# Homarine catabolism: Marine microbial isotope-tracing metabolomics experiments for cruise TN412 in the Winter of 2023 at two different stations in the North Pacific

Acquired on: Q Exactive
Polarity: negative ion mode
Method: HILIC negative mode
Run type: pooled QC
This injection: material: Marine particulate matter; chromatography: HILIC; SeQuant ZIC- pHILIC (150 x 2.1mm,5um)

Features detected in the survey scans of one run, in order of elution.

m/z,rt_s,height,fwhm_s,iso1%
158.046,572,1.2e5,27,-
118.910,572,1.2e5,22,-
166.061,572,1.1e5,18,-
61.027,572,1.0e5,32,-
115.029,572,1.0e5,20,-
140.046,572,9.6e4,23,-
162.840,572,8.5e4,11,-
305.680,572,8.2e4,14,-
93.045,572,7.3e4,29,-
182.046,572,7.0e4,6,-
107.024,573,4.1e5,23,-
86.024,573,3.9e5,23,-
61.017,573,3.7e5,7,-
125.035,573,2.6e5,11,-
137.035,573,2.1e5,22,-
108.056,573,1.9e5,17,-
202.073,573,1.7e5,19,-
139.050,573,1.4e5,15,-
110.043,573,1.3e5,23,-
191.093,573,1.2e5,26,-
92.032,573,1.2e5,10,-
174.067,573,1.2e5,19,-
158.072,573,1.1e5,20,-
303.681,573,9.8e4,30,-
96.044,573,8.8e4,16,-
73.016,573,8.0e4,22,-
205.073,573,6.9e4,13,-
100.003,573,6.8e4,12,-
91.021,574,2.8e5,215,-
302.683,574,2.3e5,31,-
181.842,574,7.9e4,19,-
78.931,574,6.0e4,7,-
226.873,575,6.5e4,14,-
124.059,576,5.1e4,16,-
76.987,577,2.9e5,7,-
94.913,577,2.4e5,22,-
96.911,577,2.3e5,23,-
237.124,577,9.7e4,24,-
224.875,577,8.2e4,15,-
412.147,577,6.2e4,16,-
87.019,578,5.6e4,12,-
93.019,578,4.7e4,16,-
61.998,579,1.2e5,19,-
165.894,579,1.0e5,11,-
163.896,581,7.9e4,18,-
71.013,582,6.7e4,37,-
129.030,582,5.2e4,10,-
114.055,583,1.6e5,10,-
61.027,584,8.1e4,31,-
282.084,584,6.5e4,14,-
213.074,585,1.5e5,6,-
200.057,585,6.8e4,27,-
149.054,585,5.3e4,16,-
172.070,585,5.1e4,28,-
149.082,585,5.0e4,22,-
418.866,588,6.4e4,15,-
119.035,588,6.0e4,7,-
239.105,588,5.7e4,20,-
255.100,588,5.5e4,7,-
61.003,589,1.4e5,5,-
225.089,589,8.4e4,11,-
193.073,589,7.4e4,31,-
107.037,589,7.1e4,8,-
61.017,589,3.5e5,6,-
334.896,589,1.9e5,21,-
400.868,589,1.6e5,18,-
312.902,589,9.2e4,19,-
378.874,589,7.0e4,10,-
268.925,589,6.0e4,16,-
246.930,590,1.4e5,21,-
440.860,590,6.0e4,18,-
294.904,591,2.1e5,18,-
336.889,591,6.0e4,8,-
184.967,591,5.0e4,16,-
194.906,591,4.7e4,19,-
228.932,592,3.0e5,22,-
292.906,593,6.6e4,11,-
303.903,593,6.0e4,14,-
138.030,595,8.7e4,12,-
66.008,596,4.5e5,13,-
162.066,596,3.3e5,14,-
116.927,596,2.6e5,20,-
149.046,596,2.1e5,16,-
134.071,596,2.0e5,13,-
172.957,596,7.8e4,19,-
148.062,596,7.5e4,47,-
200.057,596,6.4e4,16,-
185.046,596,6.3e4,6,-
177.040,596,6.2e4,18,-
237.089,596,5.9e4,20,-
159.030,596,5.9e4,22,-
132.019,596,5.7e4,15,-
158.035,596,5.6e4,23,-
107.060,596,5.1e4,13,-
199.062,596,4.8e4,15,-
255.100,596,4.8e4,5,-
61.115,597,2.2e5,13,-
414.163,597,1.3e5,16,-
94.003,597,8.6e4,16,-
352.894,597,8.1e4,16,-
93.045,597,7.3e4,7,-
179.057,597,7.2e4,14,-
112.039,597,7.1e4,15,-
137.054,597,6.0e4,13,-
242.104,597,5.4e4,28,-
123.030,597,4.9e4,24,-
226.952,597,4.8e4,18,-
100.984,599,5.5e5,8,-
169.051,599,7.4e4,23,-
230.105,599,6.6e4,13,-
205.073,599,5.3e4,19,-
144.019,599,5.2e4,8,-
133.040,600,1.6e5,15,-
243.100,600,6.1e4,11,-
215.093,600,5.2e4,8,-
246.898,600,5.1e4,12,-
92.013,600,4.8e4,8,-
134.059,600,4.8e4,14,-
121.059,602,6.2e4,25,-
158.054,602,5.6e4,9,-
229.084,602,5.4e4,24,-
119.048,602,5.4e4,9,-
115.014,602,5.0e4,20,-
124.051,603,3.3e5,8,-
76.987,603,2.9e5,4,-
69.008,603,2.5e5,8,-
96.008,603,1.3e5,14,-
110.043,603,1.2e5,13,-
180.926,603,9.3e4,9,-
119.035,603,5.3e4,38,-
129.030,603,4.8e4,8,-
152.995,604,2.2e5,8,-
198.924,604,5.0e4,15,-
94.924,605,5.4e5,5,-
253.093,605,2.5e5,12,-
197.807,606,9.5e4,26,-
132.899,606,5.8e4,39,-
214.783,606,5.3e4,14,-
84.019,607,1.6e5,4,-
141.066,607,9.7e4,12,-
107.037,607,8.5e4,21,-
93.045,607,6.4e4,5,-
198.892,607,5.7e4,10,-
200.889,607,5.3e4,8,-
148.112,607,4.7e4,6,-
174.828,608,5.2e4,25,-
138.874,609,1.4e5,34,-
136.876,609,1.2e5,35,-
135.894,609,1.1e5,23,-
169.833,609,6.4e4,16,-
180.066,609,6.1e4,16,-
291.067,609,5.9e4,15,-
170.833,610,2.2e5,22,-
289.070,610,1.6e5,8,-
168.835,610,1.4e5,23,-
172.830,610,1.1e5,23,-
160.841,610,1.1e5,30,-
162.838,610,9.5e4,18,-
195.810,611,7.5e4,12,-
136.891,613,3.0e5,43,-
76.958,613,1.2e5,42,-
156.004,613,1.2e5,25,-
199.805,613,5.0e4,17,-
112.922,614,7.2e4,6,-
61.017,615,2.5e5,9,-
187.097,615,1.3e5,10,-
182.929,615,1.2e5,17,-
131.889,615,1.9e5,5,-
215.032,615,1.3e5,13,-
61.017,616,3.5e5,23,-
115.039,616,5.7e4,40,-
137.891,616,4.9e4,28,-
237.089,616,4.8e4,9,-
74.993,617,5.0e5,9,-
156.997,617,1.3e5,35,-
212.960,617,9.1e4,14,-
61.027,617,5.6e4,26,-
244.083,618,5.0e5,10,12
208.934,618,3.4e5,22,-
174.838,618,9.7e4,14,-
286.912,618,8.3e4,18,-
250.922,618,8.1e4,7,-
248.925,618,7.4e4,10,-
119.946,618,6.2e4,25,-
74.961,619,3.1e5,46,-
212.948,619,2.4e5,10,14
117.091,619,7.1e4,22,-
61.036,619,6.4e4,48,-
176.836,619,6.1e4,9,-
184.927,619,6.1e4,22,-
217.030,619,5.7e4,14,-
130.956,619,5.4e4,18,-
61.004,619,5.1e4,14,-
209.934,619,4.8e4,13,-
210.931,620,1.4e5,20,-
94.913,620,4.8e4,7,-
172.841,621,6.3e4,15,-
156.911,622,1.2e5,20,-
258.921,622,5.5e4,13,-
140.871,622,5.4e4,30,-
